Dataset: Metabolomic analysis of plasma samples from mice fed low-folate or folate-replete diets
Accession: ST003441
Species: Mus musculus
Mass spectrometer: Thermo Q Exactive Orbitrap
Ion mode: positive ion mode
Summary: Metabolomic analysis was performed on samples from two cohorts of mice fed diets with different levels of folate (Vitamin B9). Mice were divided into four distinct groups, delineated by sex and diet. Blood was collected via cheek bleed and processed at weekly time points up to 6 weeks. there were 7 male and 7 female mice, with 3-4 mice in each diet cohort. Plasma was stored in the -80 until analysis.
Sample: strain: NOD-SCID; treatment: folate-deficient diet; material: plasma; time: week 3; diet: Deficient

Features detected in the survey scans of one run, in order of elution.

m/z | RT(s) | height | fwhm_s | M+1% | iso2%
902.573 | 91 | 6.2e5 | 10 | 55 | -
625.518 | 91 | 5.5e5 | 7 | 53 | -
601.519 | 91 | 4.8e5 | 12 | - | -
876.558 | 92 | 6.4e5 | 9 | 69 | -
92.732 | 92 | 6.3e5 | 6 | - | -
878.569 | 92 | 5.2e5 | 13 | - | -
740.521 | 92 | 5.0e5 | 30 | - | -
89.953 | 92 | 4.9e5 | 6 | - | -
859.529 | 92 | 3.6e5 | 6 | - | -
701.509 | 92 | 3.6e5 | 6 | - | -
103.955 | 92 | 3.5e5 | 90 | - | -
672.990 | 92 | 3.3e5 | 8 | - | -
928.588 | 92 | 1.9e5 | 5 | - | -
98.373 | 92 | 1.7e5 | 6 | - | -
792.551 | 93 | 7.0e5 | 9 | - | -
92.508 | 93 | 7.0e5 | 5 | - | -
752.560 | 93 | 6.3e5 | 12 | - | -
674.286 | 93 | 6.1e5 | 14 | 43 | -
92.843 | 93 | 5.0e5 | 9 | - | -
86.727 | 93 | 4.2e5 | 10 | - | -
614.446 | 93 | 4.0e5 | 7 | - | -
90.289 | 93 | 3.7e5 | 15 | - | -
731.032 | 93 | 3.2e5 | 6 | - | -
811.104 | 93 | 2.3e5 | 7 | - | -
585.426 | 93 | 2.3e5 | 5 | - | -
89.393 | 93 | 1.2e5 | 5 | - | -
491.374 | 94 | 5.7e5 | 12 | - | -
748.526 | 94 | 5.3e5 | 15 | - | -
654.332 | 94 | 3.8e5 | 8 | - | -
485.356 | 94 | 3.7e5 | 9 | - | -
529.382 | 94 | 3.3e5 | 9 | - | -
782.084 | 94 | 3.2e5 | 10 | - | -
463.343 | 95 | 7.0e5 | 10 | 45 | -
766.535 | 95 | 6.8e5 | 18 | 41 | -
778.536 | 95 | 6.0e5 | 13 | - | -
828.551 | 95 | 5.9e5 | 17 | 79 | -
745.557 | 95 | 5.8e5 | 18 | - | -
790.574 | 95 | 5.5e5 | 31 | - | -
742.573 | 95 | 5.5e5 | 26 | - | -
790.536 | 95 | 4.0e5 | 15 | - | -
